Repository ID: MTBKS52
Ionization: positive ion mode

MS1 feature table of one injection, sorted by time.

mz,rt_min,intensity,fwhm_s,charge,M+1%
633.271,10.59,6.2e1,5,-,-
728.283,10.59,2.7e1,6,-,-
426.258,10.59,2.1e1,4,-,-
673.296,10.60,8.9e1,5,1,33
243.210,10.60,7.9e1,6,-,-
702.351,10.60,7.4e1,6,-,-
733.288,10.60,7.2e1,5,-,-
1370.765,10.60,5.9e1,4,1,74
1406.649,10.60,4.6e1,4,1,93
571.235,10.60,4.2e1,3,-,-
703.344,10.60,3.9e1,4,-,-
1381.711,10.60,3.7e1,5,-,-
715.332,10.60,3.7e1,3,-,-
674.296,10.60,3.0e1,4,-,-
1383.686,10.60,2.7e1,4,-,-
729.287,10.60,2.6e1,3,-,-
1379.717,10.60,2.5e1,4,-,-
269.177,10.60,2.4e1,6,-,-
701.823,10.60,2.3e1,3,-,-
730.773,10.60,2.2e1,4,-,-
1069.458,10.60,2.2e1,4,-,-
1353.728,10.60,7.5e1,4,-,-
368.140,10.60,6.6e1,6,2,50
1042.503,10.60,6.0e1,4,2,95
293.209,10.60,4.9e1,6,-,-
1045.501,10.60,4.6e1,5,-,-
113.961,10.60,3.7e1,6,-,-
1048.509,10.60,3.2e1,3,-,-
703.820,10.60,3.2e1,4,-,-
731.786,10.60,2.5e1,6,-,-
286.116,10.60,2.4e1,5,-,-
1410.658,10.60,2.1e1,2,-,-
677.365,10.61,9.2e1,4,1,36
708.405,10.61,9.0e1,5,-,-
366.141,10.61,5.7e1,5,-,-
516.326,10.61,4.9e1,5,-,-
569.237,10.61,4.4e1,4,-,-
1380.683,10.61,2.9e1,4,-,-
279.227,10.61,2.6e1,5,-,-
1046.009,10.61,2.3e1,3,-,-
627.245,10.61,2.3e1,4,-,-
741.268,10.61,2.0e1,4,-,-
722.427,10.62,7.5e1,5,-,-
358.154,10.62,2.8e1,5,2,46
707.823,10.62,2.5e1,4,-,-
664.274,10.62,2.2e1,4,-,-
595.277,10.63,8.8e1,5,1,29
309.205,10.63,3.7e1,5,-,-
568.235,10.63,2.0e1,4,-,-
577.269,10.64,5.9e1,5,-,-
468.301,10.65,6.7e1,5,-,-
468.306,10.66,6.2e1,5,-,-
617.263,10.66,5.1e1,5,-,-
141.960,10.68,4.2e1,8,-,-
432.213,10.69,2.8e1,5,-,-
115.965,10.69,2.7e1,33,-,-
275.195,10.71,3.0e1,6,-,-
492.269,10.72,7.1e1,5,-,-
540.301,10.73,7.6e1,3,1,31
452.235,10.74,5.3e1,6,-,-
617.231,10.74,3.0e1,4,-,-
412.204,10.76,2.7e1,4,-,-
186.956,10.77,3.1e1,7,-,-
110.017,10.78,3.0e1,27,-,-
141.956,10.79,3.6e1,4,-,-
113.963,10.82,4.9e1,43,-,-
521.263,10.82,3.0e1,4,-,-
130.967,10.82,2.7e1,31,-,-
100.507,10.84,2.7e1,46,-,-
186.961,10.87,3.3e1,8,-,-
1047.547,10.88,2.7e1,9,-,-
111.519,10.88,2.3e1,11,-,-
1046.541,10.90,4.4e1,16,-,-
1016.535,10.91,5.8e1,7,-,-
184.986,10.92,2.1e1,6,-,-
143.959,10.92,2.0e1,4,-,-
141.960,10.95,5.1e1,16,-,-
331.134,10.96,3.5e1,4,-,-
348.132,10.97,3.6e1,6,-,-
577.268,10.98,6.7e1,6,-,-
1016.517,10.98,6.1e1,3,-,-
330.127,10.98,2.5e1,5,-,-
135.116,10.98,2.2e1,3,-,-
577.277,10.99,7.5e1,4,-,-
333.137,10.99,3.6e1,4,-,-
617.269,10.99,2.5e1,6,-,-
578.267,11.00,2.5e1,5,-,-
595.284,11.01,3.3e1,5,1,42
186.957,11.01,2.7e1,4,-,-
139.989,11.03,3.2e1,48,-,-
1017.528,11.04,4.1e1,13,1,53
428.889,11.04,2.3e1,4,-,-
337.173,11.04,5.5e1,4,-,-
432.881,11.04,4.4e1,4,-,-
430.884,11.04,4.2e1,4,-,-
651.352,11.04,2.4e1,2,-,-
499.328,11.09,2.7e1,5,-,-
184.983,11.09,2.2e1,8,-,-
355.282,11.09,5.4e1,5,-,-
661.380,11.09,3.0e1,4,-,-
186.962,11.10,3.3e1,6,-,-
337.268,11.11,3.1e1,4,-,-
467.121,11.14,3.6e1,3,-,-
300.977,11.14,3.4e1,4,-,-
494.316,11.14,3.2e1,4,-,-
533.203,11.14,2.5e1,5,-,-
558.165,11.15,9.5e1,6,-,-
1031.484,11.15,5.8e1,4,1,80
1063.420,11.15,4.5e1,4,-,-
991.488,11.15,3.3e1,4,1,75
281.085,11.15,2.8e1,5,-,-
469.115,11.15,2.7e1,3,-,-
559.168,11.15,6.6e1,6,-,-
561.168,11.15,6.3e1,6,1,32
1065.414,11.15,4.1e1,4,-,-
991.474,11.15,2.9e1,5,1,86
302.974,11.15,2.3e1,6,-,-
259.202,11.16,3.6e1,5,-,-
1063.399,11.16,3.5e1,7,-,-
229.047,11.16,3.2e1,6,-,-
532.199,11.16,2.4e1,5,-,-
247.056,11.16,2.2e1,5,-,-
141.957,11.17,3.2e1,6,-,-
461.188,11.17,3.0e1,5,-,-
143.960,11.17,2.2e1,5,-,-
421.146,11.17,2.1e1,3,-,-
115.963,11.20,2.7e1,7,-,-
291.191,11.20,4.1e1,5,-,-
392.180,11.20,3.0e1,4,-,-
100.506,11.20,2.1e1,5,-,-
956.561,11.21,4.2e1,5,1,62
955.576,11.22,9.6e1,4,-,-
473.164,11.22,2.1e1,4,-,-
338.280,11.23,7.2e1,3,-,-
494.324,11.23,3.1e1,9,-,-
534.205,11.24,4.7e1,5,1,30
1352.378,11.24,3.8e1,5,1,61
410.195,11.24,3.7e1,5,-,-
997.614,11.25,8.7e1,4,-,-
1014.526,11.25,3.5e1,5,2,77
1352.727,11.25,3.3e1,6,1,55
1353.050,11.25,3.0e1,6,-,-
1014.785,11.25,2.9e1,3,2,72
1018.520,11.25,2.5e1,4,-,-
141.963,11.26,3.3e1,2,-,-
1018.781,11.26,2.4e1,2,-,-
186.958,11.26,2.5e1,8,-,-
1358.054,11.26,2.0e1,3,-,-
547.287,11.27,9.0e1,4,2,46
546.783,11.27,6.3e1,4,-,-
619.257,11.27,6.0e1,4,1,61
558.288,11.27,3.0e1,4,-,-
337.164,11.27,2.6e1,3,-,-
575.251,11.27,2.1e1,3,-,-
548.291,11.28,7.4e1,4,2,73
288.628,11.28,5.2e1,3,-,-
502.329,11.28,4.4e1,4,-,-
184.070,11.28,3.2e1,4,-,-
806.449,11.28,3.1e1,3,-,-
622.260,11.28,2.3e1,5,-,-
287.624,11.29,5.5e1,4,-,-
523.713,11.29,2.7e1,4,-,-
130.967,11.29,2.3e1,8,-,-
1120.572,11.30,3.4e1,4,-,-
333.235,11.31,2.8e1,5,-,-
632.191,11.31,8.3e1,4,-,-
100.507,11.31,3.0e1,11,-,-
184.982,11.31,2.4e1,3,-,-
141.962,11.32,2.7e1,3,-,-
596.307,11.33,6.0e1,5,-,-
128.949,11.33,2.4e1,14,-,-
542.279,11.35,4.8e1,4,-,-
431.184,11.35,4.2e1,4,-,-
1149.514,11.35,3.7e1,4,-,-
1147.499,11.35,3.5e1,3,-,-
440.274,11.35,3.4e1,4,-,-
243.205,11.36,6.3e1,5,-,-
547.363,11.36,5.3e1,3,-,-
286.118,11.36,3.0e1,4,-,-
1151.509,11.36,2.3e1,5,-,-
570.246,11.36,2.3e1,3,-,-
546.751,11.36,2.2e1,4,-,-
568.229,11.37,7.8e1,4,-,-
569.229,11.37,5.9e1,4,-,-
515.316,11.37,5.1e1,3,-,-
571.230,11.37,4.5e1,4,1,30
545.256,11.37,3.8e1,4,-,-
800.428,11.37,3.7e1,3,-,-
406.176,11.37,3.4e1,4,-,-
1036.590,11.37,7.8e1,3,1,56
544.266,11.37,7.3e1,4,-,-
355.276,11.37,7.1e1,4,-,-
279.229,11.37,3.4e1,4,-,-
553.270,11.37,3.1e1,4,-,-
263.230,11.38,4.4e1,4,-,-
696.417,11.38,3.6e1,3,1,58
625.307,11.38,2.4e1,3,-,-
263.235,11.39,5.1e1,4,-,-
732.298,11.39,3.0e1,3,-,-
141.957,11.42,3.0e1,5,-,-
